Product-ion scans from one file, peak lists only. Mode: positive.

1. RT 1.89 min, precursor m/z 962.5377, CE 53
peak_mz = 122.9245 206.8859 290.8473 374.8087 458.7701 542.7313 626.6937 710.6519 794.6146
Abundance = 79 100 86 12 71 48 5 5 5

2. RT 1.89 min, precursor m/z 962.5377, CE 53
peak_mz = 122.9245 206.8859 251.0302 290.8474 374.8091 458.7701 542.7315 626.6940 710.6580 794.6093
Abundance = 84 100 4 93 13 78 53 5 4 5

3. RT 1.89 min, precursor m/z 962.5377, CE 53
peak_mz = 122.9245 206.8858 251.0305 290.8472 292.8456 374.8091 458.7699 542.7310 626.6914 710.6493 794.6140
Abundance = 83 100 11 87 3 11 76 51 4 4 3

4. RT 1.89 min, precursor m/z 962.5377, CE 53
peak_mz = 122.9245 206.8858 251.0305 290.8472 374.8091 458.7698 542.7309 626.6965 710.6569 794.6121
Abundance = 77 100 5 82 12 69 48 4 4 4

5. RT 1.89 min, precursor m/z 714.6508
peak_mz = 122.9244 206.8857 208.8838 290.8470 292.8450 374.8083 458.7697 460.7679 542.7310 544.7292 626.6924 628.6907 710.6536 712.6521
Abundance = 77 62 13 100 29 13 34 14 47 24 19 12 19 13

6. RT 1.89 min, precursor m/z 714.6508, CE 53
peak_mz = 122.9245 124.9225 206.8859 208.8841 251.0308 252.0336 253.0289 290.8473 292.8457 294.8436 334.9912 418.9526 460.7678 463.0987
Abundance = 41 24 26 24 100 5 8 25 35 11 10 8 7 42

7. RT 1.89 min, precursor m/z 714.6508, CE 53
peak_mz = 122.9246 124.9226 206.8860 208.8840 251.0308 253.0292 290.8472 292.8456 294.8440 334.9911 418.9527 460.7694 462.7684 463.0983
Abundance = 79 41 47 42 100 8 47 69 21 10 10 15 8 32

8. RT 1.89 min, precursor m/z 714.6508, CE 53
peak_mz = 122.9245 124.9226 206.8861 208.8842 251.0308 253.0285 290.8476 292.8457 294.8439 334.9918 418.9565 460.7672 462.7683 463.0988
Abundance = 71 39 42 38 100 7 45 68 21 11 8 11 8 34

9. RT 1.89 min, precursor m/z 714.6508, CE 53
peak_mz = 122.9245 124.9224 206.8860 208.8839 251.0307 253.0282 290.8475 292.8455 294.8436 334.9922 418.9536 460.7672 462.7672 463.0981
Abundance = 72 35 41 38 100 9 42 67 20 12 10 13 10 39

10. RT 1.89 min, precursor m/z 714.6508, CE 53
peak_mz = 122.9245 124.9224 206.8859 208.8839 210.8820 251.0307 290.8472 292.8454 294.8442 376.8067 458.7678 460.7685 462.7681 463.0990
Abundance = 100 49 58 62 9 47 67 100 27 10 6 20 12 16

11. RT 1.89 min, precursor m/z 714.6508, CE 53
peak_mz = 122.9245 124.9225 206.8858 208.8840 210.8823 251.0307 290.8471 292.8456 294.8441 334.9937 376.8067 460.7683 462.7675 463.0990
Abundance = 100 54 58 57 11 89 61 98 33 11 11 20 13 31

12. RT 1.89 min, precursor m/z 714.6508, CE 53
peak_mz = 122.9245 124.9225 206.8858 208.8840 251.0307 290.8472 292.8456 294.8436 334.9916 376.8080 418.9558 460.7692 462.7666 463.0983
Abundance = 81 44 50 48 100 58 87 21 13 9 8 13 9 33

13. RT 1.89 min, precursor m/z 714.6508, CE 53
peak_mz = 122.9245 124.9224 206.8859 208.8841 251.0308 253.0294 290.8469 292.8458 294.8439 334.9916 376.8082 460.7688 462.7693 463.0983
Abundance = 98 46 60 55 100 10 56 98 28 11 10 18 10 35

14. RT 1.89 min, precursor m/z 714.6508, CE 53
peak_mz = 122.9245 124.9226 206.8860 208.8840 210.8825 251.0307 290.8473 292.8455 294.8441 334.9912 376.8083 460.7677 462.7670 463.0992
Abundance = 100 53 58 53 9 68 57 92 27 9 9 19 12 20

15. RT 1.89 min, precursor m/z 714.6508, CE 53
peak_mz = 122.9245 124.9226 206.8860 208.8839 251.0307 290.8472 292.8456 294.8434 334.9909 376.8066 418.9529 460.7682 462.7679 463.0978
Abundance = 84 47 51 48 100 52 85 25 12 9 10 16 11 36

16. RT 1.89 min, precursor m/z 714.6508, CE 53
peak_mz = 122.9245 124.9225 206.8858 208.8839 251.0307 253.0288 290.8473 292.8456 294.8441 334.9919 418.9531 460.7691 462.7678 463.0981
Abundance = 65 32 43 35 100 10 39 62 18 11 10 11 8 40

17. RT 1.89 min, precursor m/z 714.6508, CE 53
peak_mz = 122.9245 124.9225 206.8857 208.8840 251.0307 253.0286 290.8470 292.8455 294.8439 334.9924 418.9531 460.7682 462.7684 463.0987
Abundance = 55 30 37 33 100 9 37 51 16 12 10 10 8 37

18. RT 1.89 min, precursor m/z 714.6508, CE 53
peak_mz = 122.9245 124.9225 206.8859 208.8840 251.0307 253.0295 290.8474 292.8457 294.8444 334.9922 418.9541 460.7679 462.7661 463.0983
Abundance = 67 34 40 40 100 11 43 61 18 13 11 11 9 40

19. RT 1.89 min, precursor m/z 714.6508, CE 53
peak_mz = 122.9245 124.9225 206.8859 208.8840 251.0306 253.0289 290.8475 292.8456 294.8438 334.9912 418.9526 460.7695 462.7671 463.0983
Abundance = 84 40 53 51 100 10 52 75 27 11 9 14 10 36

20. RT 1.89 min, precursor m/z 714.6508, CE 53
peak_mz = 122.9245 124.9225 206.8859 208.8841 208.9725 251.0307 253.0296 290.8474 292.8456 294.8442 334.9915 460.7693 462.7693 463.0982
Abundance = 70 36 46 39 14 100 9 38 60 18 11 10 8 34

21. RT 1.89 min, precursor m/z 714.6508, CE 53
peak_mz = 122.9245 124.9225 206.8859 208.8840 251.0306 253.0283 290.8470 292.8453 294.8441 334.9905 418.9549 460.7701 462.7694 463.0977
Abundance = 82 46 49 47 100 9 55 85 25 13 11 15 10 39

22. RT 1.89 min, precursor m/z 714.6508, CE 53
peak_mz = 122.9245 124.9225 206.8859 208.8842 210.8826 251.0309 290.8474 292.8458 294.8438 334.9926 376.8047 460.7679 462.7673 463.0998
Abundance = 100 51 66 55 9 91 65 97 28 9 10 18 15 37

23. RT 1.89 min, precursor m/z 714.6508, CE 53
peak_mz = 122.9246 124.9225 206.8860 208.8842 210.8824 251.0313 290.8475 292.8456 294.8443 376.8075 458.7709 460.7688 462.7662 463.0995
Abundance = 100 54 63 65 10 21 56 96 33 13 5 21 12 6

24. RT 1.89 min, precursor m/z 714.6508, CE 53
peak_mz = 122.9246 124.9226 206.8860 208.8841 210.8833 251.0310 253.0289 290.8474 292.8458 294.8439 376.8059 460.7698 462.7664 463.0981
Abundance = 88 49 53 52 9 61 8 49 100 27 7 15 12 23

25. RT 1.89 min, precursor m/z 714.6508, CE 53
peak_mz = 122.9245 124.9227 206.8860 208.8840 251.0307 253.0287 290.8473 292.8457 294.8441 334.9911 418.9523 460.7675 462.7654 463.0979
Abundance = 69 33 43 35 100 8 41 65 20 10 10 11 9 34

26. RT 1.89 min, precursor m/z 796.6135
peak_mz = 122.9244 206.8857 290.8470 292.8450 374.8083 458.7697 460.7679 542.7310 544.7292 626.6924 710.6536 712.6521 794.6149 796.6134
Abundance = 77 62 100 29 13 34 14 47 24 19 19 13 16 14

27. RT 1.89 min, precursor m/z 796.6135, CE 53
peak_mz = 122.9245 124.9225 206.8857 208.8842 208.9724 246.9279 290.8472 292.8460 292.9336 376.8950 458.7699 460.7683 460.8572 544.8200
Abundance = 41 7 39 12 100 6 39 18 36 29 11 12 15 7

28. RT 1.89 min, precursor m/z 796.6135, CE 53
peak_mz = 122.9246 124.9225 206.8860 208.8841 251.0311 290.8474 292.8458 374.8093 376.8076 458.7706 460.7687 542.7314 544.7275
Abundance = 100 22 90 32 7 84 51 10 8 26 36 7 10

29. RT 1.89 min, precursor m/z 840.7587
peak_mz = 122.9244 206.8857 213.0747 251.0305 290.8470 292.8450 334.9918 418.9531 458.7697 542.7309 544.7292 586.8757 626.6924 670.8371
Abundance = 86 65 42 37 100 28 16 16 30 43 22 16 16 17

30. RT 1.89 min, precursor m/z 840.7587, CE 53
peak_mz = 122.9245 206.8859 208.8840 251.0307 252.0329 253.0291 290.8474 292.8458 334.9914 336.9904 418.9534 420.9519 502.9165 504.9125
Abundance = 20 16 8 100 5 26 12 8 19 9 33 23 7 7

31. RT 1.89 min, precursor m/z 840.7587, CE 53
peak_mz = 122.9245 124.9227 206.8858 208.8840 208.9726 251.0307 253.0289 290.8468 292.8453 334.9920 336.9912 418.9535 420.9518 504.9130
Abundance = 27 7 19 8 14 100 22 15 9 19 9 32 22 7

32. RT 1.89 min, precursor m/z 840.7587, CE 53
peak_mz = 122.9245 206.8859 208.8840 208.9726 251.0306 253.0290 290.8470 292.8460 334.9919 336.9912 418.9531 420.9513 421.0387 504.9125
Abundance = 21 18 7 21 100 21 13 9 19 8 30 21 9 6

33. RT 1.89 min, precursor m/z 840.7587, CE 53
peak_mz = 122.9244 124.9224 206.8859 208.8839 251.0306 253.0289 290.8468 292.8458 334.9921 336.9901 418.9532 420.9518 504.9136 588.8694
Abundance = 18 6 17 9 100 26 11 9 21 10 35 24 7 6

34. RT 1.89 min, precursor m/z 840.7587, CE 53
peak_mz = 122.9245 124.9223 206.8859 208.8839 251.0306 253.0289 290.8475 292.8456 334.9922 336.9908 418.9529 420.9515 502.9159 504.9132
Abundance = 21 6 16 8 100 25 11 7 19 8 32 23 7 6

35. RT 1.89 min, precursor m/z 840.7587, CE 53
peak_mz = 122.9246 124.9226 206.8860 208.8843 208.9726 251.0308 253.0291 290.8475 292.8458 334.9920 336.9906 418.9538 420.9521 421.0393
Abundance = 29 7 23 8 28 100 22 16 10 18 8 29 22 9

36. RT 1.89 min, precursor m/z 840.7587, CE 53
peak_mz = 122.9246 206.8859 208.8842 251.0307 252.0332 253.0288 290.8473 292.8462 334.9916 336.9904 418.9534 420.9523 502.9146 504.9117
Abundance = 20 18 9 100 6 24 13 8 20 10 30 25 7 6

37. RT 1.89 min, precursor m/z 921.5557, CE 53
peak_mz = 122.9245 124.9224 206.8859 208.8842 251.0309 290.8473 292.8456 458.7698 542.7315 544.7298 626.6932 710.6545 712.6516 794.6130
Abundance = 98 9 100 18 11 94 23 21 34 14 9 11 8 10

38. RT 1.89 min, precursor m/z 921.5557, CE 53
peak_mz = 122.9245 124.9225 206.8859 208.8841 251.0310 290.8473 292.8453 458.7707 460.7706 542.7307 544.7292 710.6542 712.6519 794.6160
Abundance = 99 10 100 17 13 91 22 24 9 34 14 11 7 10

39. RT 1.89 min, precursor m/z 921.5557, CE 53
peak_mz = 122.9245 124.9223 206.8858 208.8841 251.0304 290.8471 292.8452 418.9543 458.7701 542.7313 544.7296 626.6911 710.6535 794.6136
Abundance = 96 10 100 15 15 93 20 8 23 37 16 11 10 9

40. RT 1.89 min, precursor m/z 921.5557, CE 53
peak_mz = 122.9246 124.9225 206.8859 208.8842 251.0307 290.8474 292.8458 458.7702 542.7309 544.7301 626.6920 710.6533 712.6505 794.6169
Abundance = 95 10 100 13 12 87 22 24 32 14 9 10 8 9

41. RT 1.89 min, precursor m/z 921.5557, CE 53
peak_mz = 122.9245 124.9226 206.8858 208.8837 251.0307 290.8471 292.8453 418.9530 458.7694 460.7660 542.7309 544.7297 626.6929 710.6550
Abundance = 95 8 100 14 20 93 17 9 23 9 37 15 9 10

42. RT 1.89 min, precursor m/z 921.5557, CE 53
peak_mz = 122.9245 124.9226 206.8857 208.8845 208.9726 251.0306 290.8472 292.8457 292.9332 418.9540 455.9741 458.7690 542.7311 544.7281
Abundance = 91 10 100 13 27 33 90 17 11 10 10 25 35 12

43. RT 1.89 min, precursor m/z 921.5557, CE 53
peak_mz = 122.9246 206.8860 208.8838 208.9727 251.0308 290.8474 292.8457 292.9340 418.9549 458.7703 542.7310 544.7313 626.6917 710.6548
Abundance = 100 93 13 29 26 88 14 12 10 25 34 11 9 11

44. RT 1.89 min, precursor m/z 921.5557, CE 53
peak_mz = 122.9245 124.9224 206.8858 208.8837 208.9721 251.0305 290.8471 292.8457 458.7699 542.7308 544.7292 626.6942 710.6514 794.6158
Abundance = 100 9 99 15 11 21 92 20 25 32 15 10 12 8

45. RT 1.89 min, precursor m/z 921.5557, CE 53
peak_mz = 122.9246 124.9229 206.8860 208.8847 208.9726 251.0308 290.8476 292.8455 292.9343 458.7706 542.7317 544.7295 710.6569 794.6096
Abundance = 93 11 100 13 23 20 89 17 11 23 35 14 10 10

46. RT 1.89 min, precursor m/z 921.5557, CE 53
peak_mz = 206.8858 208.8841 290.8472 292.8452 374.8085 458.7702 460.7679 542.7314 544.7303 626.6904 710.6531 794.6152 796.6129 878.5757
Abundance = 87 14 100 22 7 25 9 27 12 8 10 11 9 7

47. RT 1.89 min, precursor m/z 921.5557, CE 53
peak_mz = 122.9245 124.9224 206.8859 208.8841 251.0308 290.8474 292.8456 458.7703 542.7318 544.7292 626.6946 710.6520 794.6164 796.6136
Abundance = 95 10 100 15 12 93 20 24 36 14 9 12 10 8

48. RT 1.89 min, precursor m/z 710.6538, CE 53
peak_mz = 122.9245 206.8859 290.8473 374.8088 458.7701 542.7317
Abundance = 76 63 100 10 20 5

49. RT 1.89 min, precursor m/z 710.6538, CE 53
peak_mz = 122.9245 206.8859 290.8473 374.8091 458.7704 542.7310
Abundance = 78 65 100 9 17 3

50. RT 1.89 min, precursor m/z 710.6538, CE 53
peak_mz = 122.9245 206.8860 208.9725 251.0309 290.8474 374.8103 455.9758 458.7695
Abundance = 69 61 19 7 100 11 5 16

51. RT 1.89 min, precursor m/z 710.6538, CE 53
peak_mz = 122.9245 206.8859 290.8472 374.8082 458.7701 542.7269
Abundance = 84 71 100 9 20 4

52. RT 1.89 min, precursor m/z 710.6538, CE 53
peak_mz = 122.9246 206.8860 208.9729 251.0317 290.8474 374.8100 455.9768 458.7699
Abundance = 66 60 14 4 100 10 5 18

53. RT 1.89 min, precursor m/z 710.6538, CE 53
peak_mz = 122.9245 206.8859 251.0305 290.8471 374.8083 458.7695 542.7308
Abundance = 80 67 4 100 11 18 4

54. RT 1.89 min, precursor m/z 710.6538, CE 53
peak_mz = 122.9244 206.8858 290.8471 374.8086 455.9717 458.7703 542.7300
Abundance = 69 61 100 10 5 18 4

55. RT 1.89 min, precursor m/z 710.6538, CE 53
peak_mz = 122.9245 206.8858 290.8472 374.8087 458.7698 542.7314
Abundance = 88 64 100 10 18 4

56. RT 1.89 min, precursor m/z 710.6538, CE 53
peak_mz = 122.9245 206.8859 290.8471 374.8090 458.7696 542.7308
Abundance = 77 66 100 9 19 5

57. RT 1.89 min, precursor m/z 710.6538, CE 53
peak_mz = 122.9245 206.8858 208.9723 251.0307 290.8472 374.8084 455.9758 458.7708
Abundance = 61 62 10 4 100 10 4 16

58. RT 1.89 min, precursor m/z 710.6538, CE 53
peak_mz = 122.9245 206.8859 290.8473 374.8088 458.7701 542.7310
Abundance = 77 66 100 8 19 5

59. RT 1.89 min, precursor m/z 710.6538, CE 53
peak_mz = 122.9245 206.8858 290.8472 374.8083 458.7699 542.7276
Abundance = 88 66 100 10 20 4

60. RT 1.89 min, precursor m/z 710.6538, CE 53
peak_mz = 122.9245 206.8859 290.8473 374.8085 458.7707 542.7341
Abundance = 85 80 100 8 17 5

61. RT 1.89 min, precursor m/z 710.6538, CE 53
peak_mz = 122.9245 206.8858 290.8472 374.8082 458.7694 542.7328
Abundance = 76 61 100 10 19 4

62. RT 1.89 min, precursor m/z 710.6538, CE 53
peak_mz = 122.9245 206.8859 208.9726 290.8475 374.8097 455.9744 458.7708 542.7305
Abundance = 98 75 6 100 10 6 15 5

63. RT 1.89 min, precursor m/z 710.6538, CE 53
peak_mz = 122.9245 206.8859 290.8472 374.8081 458.7697 542.7300
Abundance = 78 63 100 8 18 4

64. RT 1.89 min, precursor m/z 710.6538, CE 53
peak_mz = 122.9244 206.8858 208.9726 290.8473 374.8091 458.7698 542.7336
Abundance = 66 60 4 100 8 15 4

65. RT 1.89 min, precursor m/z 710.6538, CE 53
peak_mz = 122.9245 206.8859 290.8473 374.8085 458.7701 542.7308
Abundance = 80 64 100 10 21 4

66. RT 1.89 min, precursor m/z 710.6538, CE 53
peak_mz = 122.9246 206.8860 251.0312 290.8474 374.8088 458.7700
Abundance = 77 63 11 100 9 17

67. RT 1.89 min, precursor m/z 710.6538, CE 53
peak_mz = 122.9245 206.8859 290.8473 374.8081 458.7697 542.7306
Abundance = 79 65 100 10 19 3

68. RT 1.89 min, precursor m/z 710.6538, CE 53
peak_mz = 122.9245 206.8859 290.8472 374.8102 455.9722 458.7701 542.7302
Abundance = 69 62 100 8 3 16 5

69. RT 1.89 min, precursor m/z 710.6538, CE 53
peak_mz = 122.9245 206.8858 290.8473 374.8081 458.7702 542.7294
Abundance = 87 69 100 12 19 3

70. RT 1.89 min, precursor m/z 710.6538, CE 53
peak_mz = 122.9245 206.8859 290.8472 374.8090 455.9728 458.7694 542.7316
Abundance = 81 69 100 9 4 19 4

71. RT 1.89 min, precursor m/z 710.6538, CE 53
peak_mz = 122.9245 206.8858 290.8473 374.8087 458.7699 542.7314
Abundance = 83 67 100 9 19 5

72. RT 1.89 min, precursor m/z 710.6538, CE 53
peak_mz = 122.9245 206.8859 290.8474 374.8088 458.7700 542.7292
Abundance = 80 66 100 9 19 4

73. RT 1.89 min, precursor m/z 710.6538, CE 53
peak_mz = 122.9245 206.8860 290.8473 374.8092 458.7700 542.7281
Abundance = 84 70 100 10 19 4

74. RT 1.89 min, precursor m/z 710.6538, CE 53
peak_mz = 122.9245 206.8859 290.8474 374.8093 458.7705 542.7307
Abundance = 93 80 100 10 20 5

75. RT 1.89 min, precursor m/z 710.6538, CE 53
peak_mz = 122.9245 206.8859 290.8472 374.8086 458.7697 542.7298
Abundance = 80 66 100 10 20 3

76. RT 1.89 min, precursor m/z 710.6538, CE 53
peak_mz = 122.9245 206.8859 290.8473 374.8078 458.7705 542.7312
Abundance = 79 70 100 9 18 3

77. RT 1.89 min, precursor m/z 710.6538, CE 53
peak_mz = 122.9246 206.8861 290.8475 374.8092 458.7698 542.7281
Abundance = 80 64 100 10 17 3

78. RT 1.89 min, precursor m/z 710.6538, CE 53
peak_mz = 122.9245 206.8859 208.9733 290.8472 374.8078 458.7711 542.7355
Abundance = 67 61 5 100 8 18 3

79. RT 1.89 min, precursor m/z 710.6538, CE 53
peak_mz = 122.9245 206.8859 290.8472 374.8085 458.7695 542.7321
Abundance = 77 66 100 9 20 4

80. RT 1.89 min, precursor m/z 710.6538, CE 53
peak_mz = 122.9245 206.8860 290.8474 374.8094 458.7704 542.7273
Abundance = 79 70 100 8 17 5

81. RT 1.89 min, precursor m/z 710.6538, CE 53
peak_mz = 122.9246 206.8859 290.8473 374.8090 458.7698 542.7311
Abundance = 85 65 100 10 19 4

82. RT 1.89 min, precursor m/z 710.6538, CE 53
peak_mz = 122.9244 206.8858 251.0302 290.8471 374.8090 458.7693 542.7312
Abundance = 69 64 3 100 10 19 3

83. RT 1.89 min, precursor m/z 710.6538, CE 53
peak_mz = 122.9244 206.8858 290.8471 374.8087 458.7698 542.7265
Abundance = 73 61 100 9 19 4

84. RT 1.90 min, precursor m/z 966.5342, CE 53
peak_mz = 122.9246 124.9226 206.8859 208.8842 208.9725 251.0308 290.8475 292.8455 292.9339 458.7704 460.7713 462.7682 544.7290 546.7289
Abundance = 100 28 96 48 65 35 78 57 23 25 50 15 29 16

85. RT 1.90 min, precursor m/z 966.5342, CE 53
peak_mz = 122.9245 124.9225 206.8860 208.8840 208.9725 251.0307 290.8473 292.8456 458.7701 460.7692 462.7678 542.7317 544.7288 546.7286
Abundance = 95 29 100 53 48 65 70 60 30 50 22 17 32 18

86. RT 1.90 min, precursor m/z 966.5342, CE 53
peak_mz = 122.9245 124.9226 206.8859 208.8840 251.0306 290.8473 292.8455 294.8447 458.7715 460.7685 462.7676 542.7344 544.7304 546.7278
Abundance = 100 36 98 62 56 68 58 13 27 53 23 15 34 20

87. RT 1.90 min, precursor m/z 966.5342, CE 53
peak_mz = 206.8860 208.8840 251.0308 290.8474 292.8455 294.8434 334.9922 418.9543 458.7704 460.7687 462.7668 542.7299 544.7306 546.7274
Abundance = 100 57 88 79 62 12 15 16 24 49 22 17 52 27

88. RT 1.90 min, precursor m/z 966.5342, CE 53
peak_mz = 122.9245 124.9225 206.8859 208.8841 251.0307 290.8473 292.8454 334.9917 458.7703 460.7684 462.7661 542.7310 544.7297 546.7272
Abundance = 100 32 97 54 93 75 64 16 24 56 21 16 35 17

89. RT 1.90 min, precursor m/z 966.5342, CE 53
peak_mz = 122.9244 124.9226 206.8858 208.8840 208.9725 251.0306 290.8473 292.8455 334.9911 458.7709 460.7690 462.7679 544.7296 546.7279
Abundance = 83 29 85 51 25 100 69 56 18 23 47 23 33 17

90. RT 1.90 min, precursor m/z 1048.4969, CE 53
peak_mz = 122.9245 124.9224 206.8859 208.8842 251.0309 290.8473 292.8456 334.9925 374.8087 458.7704 460.7680 542.7313 544.7298 628.6930
Abundance = 79 13 100 28 33 83 30 8 7 38 30 42 41 6

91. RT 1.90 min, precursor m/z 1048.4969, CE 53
peak_mz = 122.9245 124.9227 206.8860 208.8841 251.0309 290.8473 292.8456 374.8090 458.7703 460.7684 542.7313 544.7304 712.6523 880.5786
Abundance = 79 12 100 25 16 79 32 8 40 29 36 39 5 6
